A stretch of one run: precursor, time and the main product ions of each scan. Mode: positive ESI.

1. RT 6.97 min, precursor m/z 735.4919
(735.488 999)
(462.044 360)
(368.359 340)
(291.232 326)
(626.358 326)
(247.123 300)
(304.056 300)
(399.895 293)
(689.492 286)
(222.153 280)
(392.313 280)
(228.917 273)
(259.162 260)
(315.847 253)
(486.098 253)
(219.141 240)
(537.363 240)
(297.244 233)

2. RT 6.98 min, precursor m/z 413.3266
(413.320 999)
(149.140 150)
(372.265 142)
(205.098 135)
(205.024 132)
(185.118 127)
(145.082 124)
(272.117 114)
(160.921 109)
(217.103 109)
(367.271 106)
(312.273 101)
(147.107 96)
(371.237 96)
(194.940 93)
(275.143 93)
(121.100 88)
(351.186 88)

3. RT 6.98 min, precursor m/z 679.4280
(679.432 999)
(537.383 418)
(538.403 285)
(677.468 237)
(458.047 196)
(324.189 185)
(158.958 178)
(219.170 170)
(147.004 163)
(430.860 163)
(538.396 159)
(218.981 155)
(434.259 155)
(442.033 148)
(519.039 144)
(641.435 144)
(427.187 137)
(540.954 137)

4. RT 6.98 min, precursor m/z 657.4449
(267.123 999)
(259.166 610)
(107.049 408)
(219.173 408)
(323.184 389)
(260.171 307)
(163.109 284)
(528.291 253)
(158.805 249)
(184.888 233)
(116.087 218)
(538.388 214)
(150.060 210)
(382.122 206)
(471.235 206)
(471.710 206)
(269.135 202)
(180.177 198)

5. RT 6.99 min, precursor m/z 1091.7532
(577.333 999)
(409.145 351)
(579.326 272)
(578.339 214)
(240.956 200)
(411.146 194)
(580.316 166)
(242.953 164)
(170.929 137)
(563.043 128)
(537.395 124)
(561.411 119)
(345.281 115)
(410.128 103)
(272.889 101)
(388.851 101)
(273.132 99)
(385.124 97)

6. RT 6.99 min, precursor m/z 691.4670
(691.461 999)
(177.123 127)
(528.834 124)
(604.328 122)
(141.066 114)
(409.218 106)
(537.394 104)
(302.932 101)
(165.027 98)
(573.296 96)
(173.077 93)
(317.128 93)
(539.414 91)
(202.130 88)
(680.401 88)
(218.993 83)
(372.941 83)
(488.003 83)

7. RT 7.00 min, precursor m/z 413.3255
(413.323 999)
(270.202 111)
(397.267 106)
(409.209 104)
(139.037 102)
(252.173 102)
(315.142 102)
(283.129 97)
(284.786 97)
(303.809 97)
(232.105 92)
(114.949 85)
(353.184 80)
(212.912 71)
(312.167 71)
(358.248 71)
(169.164 68)
(123.110 66)

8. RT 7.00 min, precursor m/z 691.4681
(246.855 999)
(537.394 947)
(287.146 895)
(136.105 878)
(173.958 861)
(311.310 844)
(354.315 844)
(97.098 706)
(167.102 706)
(240.951 706)
(371.232 706)
(371.163 689)
(374.988 672)
(464.137 672)
(64.942 655)
(430.038 655)
(161.128 638)
(467.139 638)

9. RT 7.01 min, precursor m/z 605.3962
(537.391 999)
(329.120 414)
(199.015 400)
(397.220 400)
(248.893 355)
(444.299 348)
(229.073 333)
(266.096 318)
(401.145 303)
(151.134 296)
(301.154 296)
(317.961 296)
(501.728 296)
(134.901 281)
(162.947 281)
(184.985 281)
(189.164 281)
(329.087 281)

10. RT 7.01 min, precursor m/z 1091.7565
(577.329 999)
(579.328 595)
(578.338 472)
(242.954 322)
(580.321 246)
(240.957 191)
(410.148 175)
(303.119 145)
(411.144 142)
(409.146 134)
(503.111 126)
(432.319 117)
(538.479 117)
(325.375 115)
(540.393 112)
(95.084 109)
(408.795 109)
(599.352 109)

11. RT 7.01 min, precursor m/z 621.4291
(242.954 999)
(537.385 916)
(409.142 697)
(619.420 669)
(311.299 651)
(579.345 605)
(174.118 587)
(477.216 513)
(577.342 504)
(271.247 468)
(153.088 431)
(303.032 431)
(619.456 431)
(410.154 413)
(162.937 403)
(303.296 403)
(411.112 403)
(616.335 403)

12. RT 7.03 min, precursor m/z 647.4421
(361.954 999)
(645.545 967)
(343.209 757)
(320.871 709)
(461.196 709)
(336.853 693)
(604.426 693)
(198.120 661)
(538.369 644)
(527.128 628)
(292.959 612)
(537.388 596)
(331.964 580)
(564.896 564)
(602.426 564)
(343.320 548)
(601.400 548)
(621.594 548)

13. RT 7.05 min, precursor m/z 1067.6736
(553.256 999)
(554.264 277)
(553.367 203)
(419.199 154)
(553.062 142)
(537.395 131)
(551.410 123)
(184.888 104)
(411.226 99)
(259.903 87)
(554.378 87)
(405.298 85)
(536.944 83)
(510.748 82)
(306.898 80)
(555.263 80)
(681.077 80)
(361.089 76)

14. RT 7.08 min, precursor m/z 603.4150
(537.407 999)
(538.397 844)
(287.203 774)
(369.299 703)
(370.187 661)
(577.225 605)
(329.789 591)
(447.283 577)
(260.827 563)
(545.858 563)
(539.395 549)
(563.322 549)
(314.815 506)
(599.348 478)
(562.378 464)
(373.203 450)
(515.359 450)
(257.294 436)

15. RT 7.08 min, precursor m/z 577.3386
(240.961 999)
(242.959 761)
(240.747 603)
(170.933 574)
(215.099 554)
(411.161 544)
(321.153 534)
(196.948 514)
(446.206 514)
(167.182 485)
(453.802 485)
(574.493 485)
(575.824 485)
(239.942 465)
(267.114 455)
(180.939 415)
(491.915 415)
(575.523 415)

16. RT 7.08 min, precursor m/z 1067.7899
(553.368 999)
(553.252 702)
(749.474 280)
(554.385 269)
(405.310 252)
(554.444 247)
(184.891 236)
(414.858 236)
(301.210 225)
(538.382 225)
(551.425 220)
(551.458 220)
(554.345 220)
(129.981 209)
(504.210 209)
(551.386 209)
(537.392 203)
(552.112 203)

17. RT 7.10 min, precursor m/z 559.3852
(559.383 999)
(387.255 145)
(452.725 137)
(557.687 137)
(374.249 127)
(279.039 118)
(346.202 116)
(556.850 116)
(292.146 113)
(369.303 108)
(531.400 102)
(407.191 100)
(369.364 97)
(521.359 94)
(502.286 92)
(557.433 92)
(327.173 89)
(145.903 81)

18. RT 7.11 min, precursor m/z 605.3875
(538.407 999)
(537.394 686)
(603.403 435)
(247.229 412)
(416.879 404)
(438.962 374)
(449.415 374)
(180.950 343)
(435.209 336)
(539.284 305)
(171.015 290)
(400.850 290)
(603.340 282)
(603.560 275)
(271.172 267)
(539.393 267)
(535.307 259)
(135.116 244)

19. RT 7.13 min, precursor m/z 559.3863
(559.379 999)
(465.262 257)
(115.077 243)
(226.955 243)
(273.116 233)
(500.913 224)
(557.424 209)
(105.067 205)
(354.312 200)
(323.902 190)
(230.151 185)
(430.295 171)
(120.995 166)
(271.127 162)
(312.999 162)
(301.227 152)
(346.829 152)
(396.269 143)

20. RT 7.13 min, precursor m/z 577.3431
(240.958 999)
(242.954 676)
(577.341 469)
(214.201 335)
(267.150 286)
(575.384 286)
(388.930 274)
(459.348 274)
(281.294 268)
(411.160 256)
(555.391 256)
(185.891 213)
(400.859 213)
(225.955 207)
(238.145 207)
(535.321 207)
(407.758 201)
(526.823 201)

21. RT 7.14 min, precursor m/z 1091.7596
(577.330 999)
(579.333 849)
(409.153 840)
(537.395 654)
(226.949 377)
(580.342 363)
(242.964 336)
(578.331 327)
(538.399 322)
(184.888 268)
(668.390 263)
(475.280 250)
(343.250 232)
(578.325 232)
(536.870 227)
(254.978 218)
(505.369 200)
(880.587 200)

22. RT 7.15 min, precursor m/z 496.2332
(222.033 999)
(190.009 699)
(191.015 416)
(222.984 358)
(145.063 272)
(191.070 264)
(126.938 225)
(191.089 222)
(178.213 198)
(223.029 194)
(224.031 194)
(195.004 190)
(479.459 190)
(270.226 175)
(319.248 175)
(376.216 175)
(430.352 175)
(149.013 171)

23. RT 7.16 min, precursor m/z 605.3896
(537.401 999)
(603.411 497)
(144.871 319)
(122.832 270)
(162.899 270)
(450.345 270)
(202.963 259)
(226.047 243)
(233.219 238)
(222.020 227)
(603.194 221)
(273.162 216)
(296.085 211)
(228.950 205)
(396.416 194)
(540.399 189)
(363.205 178)
(471.149 178)

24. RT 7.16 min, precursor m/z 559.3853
(559.385 999)
(224.882 309)
(326.177 270)
(557.349 243)
(227.030 237)
(531.415 230)
(365.990 223)
(165.929 217)
(338.301 204)
(455.355 184)
(557.457 184)
(288.926 177)
(466.001 171)
(557.400 171)
(505.378 164)
(544.465 131)
(205.931 66)
(185.083 53)

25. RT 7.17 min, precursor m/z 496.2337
(222.035 999)
(255.018 468)
(190.006 458)
(101.060 271)
(187.226 266)
(192.025 246)
(133.831 231)
(178.046 231)
(192.066 231)
(177.041 226)
(222.984 226)
(137.011 221)
(191.007 217)
(191.066 217)
(224.987 212)
(399.211 207)
(223.058 202)
(313.214 202)

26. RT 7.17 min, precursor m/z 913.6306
(399.210 999)
(400.211 250)
(537.389 170)
(401.205 154)
(184.891 130)
(399.265 112)
(539.398 96)
(214.954 68)
(402.209 68)
(352.206 63)
(540.389 63)
(397.292 60)
(850.496 60)
(214.863 59)
(329.233 59)
(799.525 59)
(602.213 56)
(538.385 53)

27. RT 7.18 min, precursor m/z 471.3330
(471.330 999)
(137.022 273)
(316.088 268)
(426.135 236)
(306.212 231)
(369.342 227)
(469.363 227)
(443.440 213)
(333.236 204)
(265.957 199)
(108.081 194)
(101.006 190)
(366.185 190)
(113.034 180)
(413.251 180)
(452.311 180)
(327.062 176)
(146.052 166)

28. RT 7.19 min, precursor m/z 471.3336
(471.329 999)
(217.996 331)
(324.695 284)
(386.235 260)
(158.104 254)
(164.137 254)
(364.150 254)
(197.066 248)
(281.124 248)
(179.859 230)
(430.287 230)
(260.240 213)
(369.345 207)
(395.236 207)
(411.424 207)
(439.318 207)
(177.020 201)
(454.456 195)

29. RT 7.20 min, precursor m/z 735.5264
(735.522 999)
(122.101 213)
(731.796 209)
(403.897 201)
(337.186 190)
(531.677 174)
(396.178 170)
(270.187 166)
(293.117 151)
(539.364 151)
(694.481 147)
(323.072 139)
(390.726 139)
(165.150 135)
(250.177 135)
(321.246 135)
(717.762 135)
(732.663 135)

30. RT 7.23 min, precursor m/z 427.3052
(427.300 999)
(425.749 377)
(170.989 304)
(150.031 298)
(410.246 291)
(215.172 265)
(271.225 265)
(128.980 251)
(184.893 251)
(232.843 245)
(419.395 238)
(299.038 232)
(342.281 225)
(304.667 218)
(250.180 212)
(315.171 199)
(267.716 172)
(388.271 172)

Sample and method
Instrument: maXis
Run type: standard
Extract: methanol
Dose: 10 µM
Project: NIH Pharmacologically Active Library
Accession: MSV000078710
